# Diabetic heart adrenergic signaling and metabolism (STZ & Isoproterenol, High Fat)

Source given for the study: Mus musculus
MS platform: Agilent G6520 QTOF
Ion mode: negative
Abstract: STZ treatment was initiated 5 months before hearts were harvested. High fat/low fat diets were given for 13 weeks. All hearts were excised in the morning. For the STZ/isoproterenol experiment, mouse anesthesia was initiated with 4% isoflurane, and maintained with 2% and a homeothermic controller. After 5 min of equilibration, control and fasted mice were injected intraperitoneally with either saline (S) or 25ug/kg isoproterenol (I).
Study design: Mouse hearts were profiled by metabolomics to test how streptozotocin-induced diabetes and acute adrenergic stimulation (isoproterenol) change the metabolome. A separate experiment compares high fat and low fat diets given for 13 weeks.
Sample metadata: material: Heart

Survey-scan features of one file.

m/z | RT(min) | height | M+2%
350.861 | 29.94 | 5.7e2 | -
422.231 | 29.95 | 1.1e3 | -
157.122 | 29.95 | 6.2e2 | -
276.933 | 29.95 | 5.7e2 | -
325.184 | 29.97 | 1.1e3 | -
174.958 | 29.97 | 7.3e2 | -
330.973 | 29.97 | 6.7e2 | -
380.977 | 29.99 | 1.1e3 | -
284.269 | 29.99 | 9.0e2 | -
249.037 | 29.99 | 6.4e2 | -
293.180 | 30.00 | 8.8e2 | -
318.884 | 30.00 | 8.1e2 | -
332.919 | 30.00 | 5.6e2 | -
794.312 | 30.02 | 1.2e3 | -
146.029 | 30.02 | 1.1e3 | -
461.280 | 30.02 | 5.7e2 | -
314.904 | 30.04 | 8.5e2 | -
214.917 | 30.05 | 8.6e2 | -
487.288 | 30.05 | 6.0e2 | -
311.169 | 30.07 | 1.0e3 | -
318.887 | 30.07 | 8.5e2 | -
795.313 | 30.07 | 8.2e2 | -
249.033 | 30.07 | 7.0e2 | -
869.609 | 30.07 | 6.8e2 | -
724.500 | 30.09 | 9.7e2 | -
102.977 | 30.09 | 5.9e2 | -
192.911 | 30.10 | 5.8e2 | -
285.101 | 30.12 | 1.0e3 | -
120.038 | 30.12 | 8.0e2 | -
111.001 | 30.12 | 7.3e2 | -
214.914 | 30.13 | 8.9e2 | -
195.033 | 30.13 | 5.8e2 | -
938.999 | 30.15 | 9.5e2 | -
280.902 | 30.15 | 7.9e2 | -
284.265 | 30.15 | 6.1e2 | -
1122.018 | 30.17 | 9.2e2 | -
396.863 | 30.17 | 8.8e2 | -
209.070 | 30.17 | 6.8e2 | -
1010.013 | 30.17 | 6.3e2 | -
230.988 | 30.17 | 6.0e2 | -
280.984 | 30.18 | 6.6e2 | -
843.593 | 30.20 | 7.9e2 | -
785.629 | 30.20 | 6.5e2 | -
433.297 | 30.22 | 7.3e2 | -
177.044 | 30.23 | 1.1e3 | -
330.977 | 30.23 | 7.0e2 | -
422.231 | 30.25 | 1.1e3 | -
367.247 | 30.25 | 7.0e2 | -
465.128 | 30.27 | 1.1e3 | -
171.139 | 30.28 | 6.1e2 | -
358.882 | 30.33 | 6.0e2 | -
214.917 | 30.35 | 8.3e2 | -
335.902 | 30.37 | 6.3e2 | -
325.185 | 30.38 | 9.2e2 | -
292.890 | 30.38 | 7.8e2 | -
816.585 | 30.38 | 5.9e2 | -
156.949 | 30.40 | 7.6e2 | -
337.897 | 30.40 | 5.9e2 | -
273.884 | 30.42 | 9.7e2 | -
599.235 | 30.42 | 9.1e2 | -
276.931 | 30.42 | 7.0e2 | -
635.211 | 30.43 | 7.3e2 | -
188.938 | 30.43 | 6.2e2 | -
116.073 | 30.47 | 6.4e2 | -
325.025 | 30.48 | 1.0e3 | -
247.050 | 30.52 | 1.2e3 | -
1010.005 | 30.52 | 6.4e2 | -
675.487 | 30.52 | 5.9e2 | -
828.992 | 30.53 | 1.2e3 | -
156.952 | 30.53 | 6.2e2 | -
380.902 | 30.55 | 6.7e2 | -
877.948 | 30.55 | 6.0e2 | -
171.138 | 30.55 | 5.6e2 | -
271.104 | 30.57 | 8.9e2 | -
138.942 | 30.57 | 6.2e2 | -
234.923 | 30.60 | 9.9e2 | -
311.170 | 30.60 | 8.2e2 | -
280.906 | 30.60 | 8.0e2 | -
280.982 | 30.60 | 6.7e2 | -
350.861 | 30.62 | 5.6e2 | -
285.099 | 30.63 | 1.0e3 | -
177.041 | 30.63 | 9.2e2 | -
260.921 | 30.63 | 8.5e2 | -
314.908 | 30.65 | 8.0e2 | -
318.881 | 30.65 | 7.6e2 | -
465.128 | 30.67 | 1.1e3 | -
136.893 | 30.68 | 1.1e3 | -
271.100 | 30.70 | 9.8e2 | -
337.902 | 30.70 | 5.7e2 | -
487.279 | 30.70 | 5.7e2 | -
214.915 | 30.72 | 9.3e2 | -
693.970 | 30.72 | 7.5e2 | -
335.906 | 30.72 | 7.1e2 | -
256.239 | 30.72 | 5.8e2 | -
293.183 | 30.73 | 6.9e2 | -
259.924 | 30.75 | 1.2e3 | -
302.929 | 30.75 | 7.6e2 | -
406.161 | 30.76 | 1.2e3 | -
274.884 | 30.76 | 8.1e2 | -
233.000 | 30.78 | 1.3e3 | -
